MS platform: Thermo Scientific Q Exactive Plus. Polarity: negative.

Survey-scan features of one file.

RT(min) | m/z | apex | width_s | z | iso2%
1.27 | 191.056 | 9.1e5 | 3 | 1 | -
1.27 | 643.172 | 8.8e5 | 3 | 1 | -
1.27 | 229.083 | 8.8e5 | 3 | - | -
1.27 | 354.105 | 8.4e5 | 3 | - | -
1.27 | 175.072 | 8.2e5 | 3 | - | -
1.27 | 350.109 | 8.1e5 | 3 | - | -
1.27 | 119.035 | 8.1e5 | 3 | - | -
1.27 | 187.072 | 7.6e5 | 3 | - | -
1.27 | 413.130 | 7.6e5 | 3 | - | -
1.27 | 190.072 | 7.6e5 | 3 | - | -
1.27 | 172.062 | 7.4e5 | 3 | - | -
1.27 | 241.058 | 7.3e5 | 2 | - | -
1.27 | 111.009 | 7.1e5 | 3 | - | -
1.27 | 207.051 | 6.9e5 | 3 | - | -
1.27 | 85.029 | 6.7e5 | 3 | - | -
1.27 | 261.073 | 6.6e5 | 3 | - | -
1.27 | 200.056 | 6.6e5 | 2 | - | -
1.27 | 399.114 | 6.5e5 | 2 | - | -
1.27 | 145.014 | 6.4e5 | 3 | - | -
1.27 | 216.051 | 6.3e5 | 10 | - | -
1.27 | 139.051 | 6.3e5 | 3 | - | -
1.27 | 217.035 | 6.1e5 | 3 | - | -
1.27 | 217.083 | 5.8e5 | 3 | - | -
1.27 | 149.045 | 5.8e5 | 3 | - | -
1.27 | 445.156 | 5.8e5 | 3 | 1 | -
1.27 | 158.046 | 5.7e5 | 3 | - | -
1.27 | 231.062 | 5.7e5 | 3 | - | -
1.27 | 156.030 | 5.6e5 | 3 | - | -
1.27 | 152.023 | 5.1e5 | 2 | - | -
1.27 | 405.115 | 5.1e5 | 3 | - | -
1.27 | 169.018 | 5.1e5 | 2 | - | -
1.27 | 405.151 | 5.0e5 | 2 | - | -
1.27 | 159.030 | 5.0e5 | 3 | - | -
1.27 | 184.073 | 4.9e5 | 3 | - | -
1.27 | 88.817 | 4.9e5 | 3 | - | -
1.27 | 228.099 | 4.8e5 | 3 | - | -
1.27 | 165.023 | 4.7e5 | 3 | - | -
1.27 | 180.034 | 4.7e5 | 2 | - | -
1.27 | 269.070 | 4.6e5 | 3 | - | -
1.27 | 89.232 | 4.5e5 | 3 | - | -
